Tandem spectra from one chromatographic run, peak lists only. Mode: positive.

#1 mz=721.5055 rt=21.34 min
184.0732 : 100, 185.0769 : 43, 186.0776 : 36, 187.0807 : 6, 146.9813 : 4, 139.9031 : 3, 497.6806 : 3, 267.0593 : 3, 153.8986 : 3, 135.8365 : 3, 420.3000 : 3

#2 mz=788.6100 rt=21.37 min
184.0407 : 100, 185.0193 : 20, 186.0344 : 5, 504.2214 : 4, 508.3535 : 1

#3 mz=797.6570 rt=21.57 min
184.0448 : 100, 755.5329 : 83, 657.5486 : 13, 780.6671 : 13, 185.0144 : 13, 675.5397 : 8, 738.5339 : 7, 779.5937 : 6, 414.2629 : 4, 674.6931 : 4, 505.2178 : 4, 739.5551 : 4, 614.5429 : 1, 487.2967 : 1, 185.9987 : 1, 656.6830 : 1

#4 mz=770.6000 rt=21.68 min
710.5781 : 100, 184.0514 : 46, 711.5485 : 42, 629.5523 : 37, 709.6201 : 10, 564.6542 : 3, 504.3431 : 3, 586.5803 : 2, 530.3714 : 2, 364.2637 : 1, 407.3442 : 1

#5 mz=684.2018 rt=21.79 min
359.0282 : 100, 341.0178 : 94, 355.0699 : 65, 221.0845 : 48, 149.0448 : 36, 225.0428 : 34, 429.0887 : 31, 285.0097 : 26, 239.0949 : 19, 281.0510 : 18, 400.9846 : 16, 266.2841 : 16, 299.0615 : 15, 266.9989 : 8, 475.0044 : 7, 207.0325 : 7, 167.0554 : 6, 147.0656 : 6, 223.0637 : 6, 418.9954 : 6, 415.0359 : 3, 324.9863 : 3, 295.1027 : 3, 209.0112 : 2, 342.9977 : 2, 344.9740 : 1, 489.0634 : 1, 326.9634 : 1, 91.0577 : 1

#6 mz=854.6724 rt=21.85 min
796.6995 : 100, 795.6851 : 29, 794.7391 : 19, 769.6856 : 13, 822.8167 : 8, 824.7779 : 7, 520.5215 : 6, 837.6758 : 6, 492.4963 : 5, 836.7627 : 4, 494.3723 : 4, 819.4269 : 4, 671.6853 : 4, 490.7985 : 4, 689.0140 : 3, 548.4034 : 3, 586.2214 : 3, 434.4172 : 3, 396.3395 : 3, 788.6946 : 3, 580.4746 : 3, 655.6594 : 2, 713.6943 : 2, 584.6571 : 2, 522.3618 : 2, 669.6780 : 2, 772.6740 : 2, 185.0703 : 2, 753.8861 : 2, 397.2084 : 1, 554.3911 : 1, 546.5121 : 1

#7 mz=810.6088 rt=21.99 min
184.0732 : 100, 146.9818 : 18, 627.5314 : 12, 361.2740 : 9, 605.5505 : 8, 124.9997 : 4, 392.2924 : 3, 751.5248 : 3, 185.0770 : 2, 307.2986 : 2, 626.5809 : 1, 203.1792 : 1, 294.3151 : 1

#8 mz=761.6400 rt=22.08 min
184.0250 : 100, 185.0111 : 32, 743.5103 : 22, 186.0248 : 12

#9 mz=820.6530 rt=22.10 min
761.5930 : 100, 184.0617 : 60, 762.6622 : 38, 820.6457 : 18, 635.7208 : 7, 552.4896 : 6, 679.6163 : 6, 777.6343 : 4, 790.4478 : 4, 678.6097 : 3, 637.6850 : 2, 802.8271 : 2, 658.6868 : 2, 505.4647 : 2, 657.6440 : 2, 508.4421 : 1, 791.2887 : 1, 634.9178 : 1, 782.7074 : 1

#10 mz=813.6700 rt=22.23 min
184.0444 : 100, 185.0237 : 25, 795.6749 : 16, 794.6932 : 13, 186.0289 : 4, 753.6196 : 4, 752.9854 : 1, 754.5696 : 1, 629.6577 : 1

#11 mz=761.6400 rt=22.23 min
183.9919 : 100, 185.0455 : 28, 743.7050 : 17, 186.0225 : 12, 743.0216 : 1

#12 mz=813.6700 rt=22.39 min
184.0637 : 100, 185.0720 : 25, 795.7158 : 18, 186.1618 : 7, 794.6967 : 5

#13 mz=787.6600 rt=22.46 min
184.0625 : 100, 185.0878 : 17, 769.7108 : 16, 186.1800 : 5, 768.6852 : 2

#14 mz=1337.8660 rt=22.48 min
1319.9044 : 100, 972.8683 : 74, 1133.2212 : 67, 970.9430 : 56, 833.7854 : 50, 1134.8859 : 46, 1200.1533 : 40, 971.7037 : 33, 690.1510 : 29, 1235.1357 : 29, 1116.8787 : 27, 1276.9233 : 26, 1269.8209 : 24, 630.7003 : 22, 1015.0106 : 21, 1134.0336 : 17, 1244.2051 : 16, 460.3622 : 15, 787.8472 : 14, 851.7983 : 13, 792.6114 : 12, 915.5557 : 11, 1012.9055 : 11

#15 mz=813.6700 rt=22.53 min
184.0477 : 100, 185.0672 : 23, 795.7104 : 19, 186.0516 : 7, 794.7968 : 7, 755.7526 : 4, 753.6841 : 4, 628.5529 : 3, 754.7164 : 2, 689.5969 : 2

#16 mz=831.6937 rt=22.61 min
183.9993 : 100, 813.6896 : 6

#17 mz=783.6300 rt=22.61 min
724.5615 : 100, 600.5690 : 61, 783.6354 : 25, 146.9818 : 12, 184.0732 : 10, 578.5864 : 3, 723.5433 : 1, 599.5507 : 1

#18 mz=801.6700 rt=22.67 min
184.0559 : 100, 185.0439 : 23, 783.7122 : 21, 782.7802 : 8, 186.0631 : 7, 771.6434 : 1

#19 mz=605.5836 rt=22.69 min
588.5396 : 100, 570.5687 : 77, 299.2205 : 69, 346.3287 : 59, 569.7230 : 5, 300.2396 : 4, 345.3148 : 3, 586.7675 : 2, 568.9202 : 1

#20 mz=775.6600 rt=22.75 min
184.0756 : 100, 185.0920 : 26, 757.7062 : 18, 186.0561 : 10, 651.7230 : 5, 756.7524 : 3, 650.7265 : 2

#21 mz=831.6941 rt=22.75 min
184.0463 : 100, 813.6925 : 37, 447.3611 : 13, 446.3367 : 12, 773.6679 : 5, 772.6266 : 5, 802.4548 : 4, 184.9761 : 4, 385.2753 : 3, 386.2994 : 2, 465.4529 : 2, 575.4994 : 1

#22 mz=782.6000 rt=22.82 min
184.0733 : 100, 390.3082 : 82, 391.3115 : 49, 389.3051 : 43, 393.2956 : 13, 392.2923 : 9, 394.2974 : 7, 198.0890 : 6, 295.3195 : 4, 599.5028 : 4, 723.5573 : 3, 121.1012 : 3, 95.0849 : 2, 294.3143 : 2, 124.9990 : 2, 172.1950 : 2, 122.1038 : 2, 149.1306 : 2, 440.6521 : 2, 93.8753 : 1, 107.0856 : 1, 774.7000 : 1, 107.0118 : 1, 221.9047 : 1, 354.9665 : 1, 454.4978 : 1, 779.5436 : 1, 226.9723 : 1, 187.1503 : 1, 449.2964 : 1, 568.0979 : 1, 758.5817 : 1, 137.1615 : 1, 316.7742 : 1, 99.0670 : 1

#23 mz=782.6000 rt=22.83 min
393.3220 : 100, 392.3259 : 72, 394.3096 : 50, 390.3450 : 42, 391.3585 : 25, 764.6573 : 25, 389.3432 : 22, 641.6429 : 6, 763.7244 : 6, 723.6083 : 6, 722.5844 : 4, 184.0647 : 3, 294.3154 : 2, 295.3684 : 2

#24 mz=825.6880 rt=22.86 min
184.0717 : 100, 807.6845 : 19, 766.6544 : 17, 765.7114 : 3, 185.0551 : 3, 642.6118 : 1, 796.0295 : 1

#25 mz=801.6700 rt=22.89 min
183.9807 : 100, 185.0104 : 22, 783.6569 : 17, 186.0059 : 6, 782.6774 : 6

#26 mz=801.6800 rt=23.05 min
184.0200 : 100, 184.9969 : 14, 783.6385 : 10, 782.6207 : 5, 185.9981 : 3

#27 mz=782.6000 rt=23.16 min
184.0733 : 100, 362.2772 : 21, 361.2740 : 13, 363.2805 : 12, 421.3266 : 10, 323.3505 : 9, 420.3247 : 7, 322.3468 : 7, 422.3297 : 6, 119.0856 : 6, 203.1797 : 6, 146.9815 : 5, 339.2910 : 5, 129.0544 : 4, 95.0854 : 4, 107.0856 : 4, 133.1015 : 4, 204.1830 : 4, 91.0539 : 4, 105.0698 : 4, 598.5546 : 4, 121.1010 : 3, 599.5535 : 3, 120.0883 : 3, 131.0852 : 3, 324.3520 : 3, 135.1171 : 3, 264.2678 : 2, 124.9999 : 2, 109.1013 : 2, 270.2297 : 2, 93.0701 : 2, 171.1173 : 2, 157.1017 : 2, 147.1169 : 2, 577.5140 : 2

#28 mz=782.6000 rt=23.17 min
421.2910 : 100, 422.2859 : 62, 420.3140 : 59, 764.5840 : 23, 362.2425 : 20, 641.5885 : 13, 361.2348 : 13, 363.2437 : 12, 444.3065 : 10, 723.5334 : 8, 184.0115 : 5, 722.5361 : 4, 763.7288 : 2, 602.5648 : 2, 390.2473 : 2, 393.2942 : 2, 446.3361 : 2, 339.2766 : 1, 323.3064 : 1, 472.3586 : 1, 392.4067 : 1, 599.6161 : 1, 601.7088 : 1, 394.2886 : 1

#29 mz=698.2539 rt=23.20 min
221.0845 : 100, 225.0430 : 77, 149.0449 : 56, 239.0950 : 39, 281.0510 : 36, 299.0616 : 36, 295.1032 : 28, 207.0322 : 14, 369.1222 : 10, 355.0699 : 10, 167.0555 : 9, 147.0657 : 7, 209.0116 : 5, 313.1140 : 5, 227.0228 : 2, 285.0107 : 2, 359.0246 : 2, 341.0186 : 2, 266.9985 : 1

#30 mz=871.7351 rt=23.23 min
813.5903 : 100, 787.6434 : 52, 268.1447 : 23, 250.1487 : 17, 184.1576 : 11, 853.6036 : 10, 688.7467 : 10, 852.7087 : 9, 589.7911 : 6, 703.4369 : 4, 631.5507 : 4, 269.3104 : 3, 800.8718 : 3, 689.8340 : 2

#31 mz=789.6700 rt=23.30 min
183.9973 : 100, 184.9964 : 23, 771.6151 : 19, 186.0327 : 7, 770.6488 : 5

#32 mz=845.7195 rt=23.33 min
827.7123 : 100, 268.1227 : 53, 836.3400 : 40, 184.1111 : 35, 531.4244 : 26, 660.6781 : 25, 816.8986 : 25, 630.6021 : 25, 761.6360 : 23, 786.5334 : 23, 837.5806 : 20, 807.1997 : 16, 787.6835 : 15, 790.2186 : 14, 808.4272 : 14, 612.6144 : 12, 760.6802 : 10, 614.5314 : 9, 520.7368 : 9, 814.6647 : 8, 726.4551 : 7, 816.0761 : 7, 683.6418 : 7, 269.0860 : 6, 656.8701 : 6, 187.0914 : 6, 571.5291 : 5, 769.9882 : 5, 530.4255 : 3, 613.6625 : 3, 659.6907 : 3, 774.6007 : 3, 661.7957 : 3, 685.8707 : 3, 818.6993 : 2, 485.4976 : 2

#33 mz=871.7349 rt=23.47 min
813.6727 : 100, 812.7410 : 78, 795.7898 : 49, 871.7328 : 48, 787.7333 : 27, 688.6204 : 22, 811.7595 : 18, 689.7133 : 13, 854.0136 : 9, 268.2660 : 9, 185.0360 : 8, 800.7380 : 8, 736.5266 : 7, 748.6569 : 7, 854.6438 : 6, 810.5762 : 6, 729.5446 : 6, 814.4885 : 6, 768.4406 : 6, 686.4780 : 5, 632.6754 : 5, 633.6227 : 4, 799.7726 : 4, 435.2617 : 4, 754.6872 : 4, 255.0908 : 4, 635.5215 : 4, 751.5260 : 4, 683.1891 : 4, 836.7502 : 3, 532.3067 : 3, 660.6436 : 3, 827.9451 : 3, 794.4025 : 3, 786.7232 : 3, 739.6440 : 3

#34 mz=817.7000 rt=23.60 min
184.0415 : 100, 185.0454 : 30, 799.6887 : 13, 186.0389 : 10

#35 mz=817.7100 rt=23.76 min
184.0852 : 100, 185.0865 : 32, 799.7590 : 12, 186.0631 : 11, 761.7061 : 3, 693.6509 : 2

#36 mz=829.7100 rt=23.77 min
184.0014 : 100, 811.7739 : 31, 185.0045 : 26, 186.0100 : 8, 770.6091 : 4, 799.4297 : 3, 811.1240 : 2, 800.2800 : 2, 829.7084 : 1

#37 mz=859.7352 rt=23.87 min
475.3431 : 100, 474.4263 : 69, 841.6158 : 59, 859.7411 : 34, 829.7627 : 32, 385.3185 : 24, 184.0749 : 21, 801.8088 : 13, 800.6597 : 10, 386.2540 : 10, 823.7726 : 10, 718.7888 : 7, 620.5125 : 6, 676.6641 : 5, 572.4761 : 4, 827.9180 : 4, 521.2626 : 4, 799.7122 : 4, 842.5748 : 4, 575.5032 : 4, 621.6160 : 3, 851.3301 : 3, 604.4546 : 3, 824.8188 : 3, 830.7000 : 3, 506.9177 : 2, 185.0056 : 2, 746.4950 : 2, 547.4785 : 2, 603.5680 : 2, 601.6575 : 2, 361.3601 : 2, 739.9922 : 2, 590.5666 : 2, 607.6273 : 2, 260.3085 : 2

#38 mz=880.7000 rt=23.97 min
184.0810 : 100, 185.1097 : 19, 186.0799 : 6, 594.5770 : 2, 593.6046 : 2, 697.7735 : 1, 592.4863 : 1, 821.7650 : 1, 820.7027 : 1

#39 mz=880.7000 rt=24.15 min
184.0300 : 100, 821.6461 : 21, 185.0508 : 21, 820.7064 : 12, 186.0869 : 10, 697.7492 : 4, 594.5140 : 4, 268.2270 : 3, 593.5847 : 2, 798.7374 : 2, 822.7674 : 2, 819.7889 : 2, 696.7454 : 2

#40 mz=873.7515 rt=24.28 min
815.5112 : 100, 635.4411 : 12, 855.7285 : 12, 268.1525 : 12, 184.0336 : 10, 789.7453 : 8, 838.7485 : 7, 856.7972 : 6, 844.5076 : 6, 594.1906 : 5, 269.1004 : 5, 691.7090 : 4, 599.3867 : 4, 669.5071 : 3, 595.3085 : 3, 596.3963 : 3, 535.3297 : 3, 688.7623 : 3, 589.4495 : 3, 827.6102 : 3, 621.5778 : 3, 783.8398 : 3, 600.5313 : 3, 781.6997 : 2, 839.7622 : 2, 185.0883 : 2, 795.8818 : 2, 689.4202 : 2, 488.4028 : 2, 518.4474 : 2, 562.3469 : 2, 579.2361 : 2, 811.6746 : 2, 283.1779 : 2, 614.5737 : 2, 310.2234 : 2

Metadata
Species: Homo sapiens
Acquired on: LTQ Velos ETD
Clinical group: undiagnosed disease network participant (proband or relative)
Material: blood plasma
Method: LC-MS/MS lipidomics positive mode
Project: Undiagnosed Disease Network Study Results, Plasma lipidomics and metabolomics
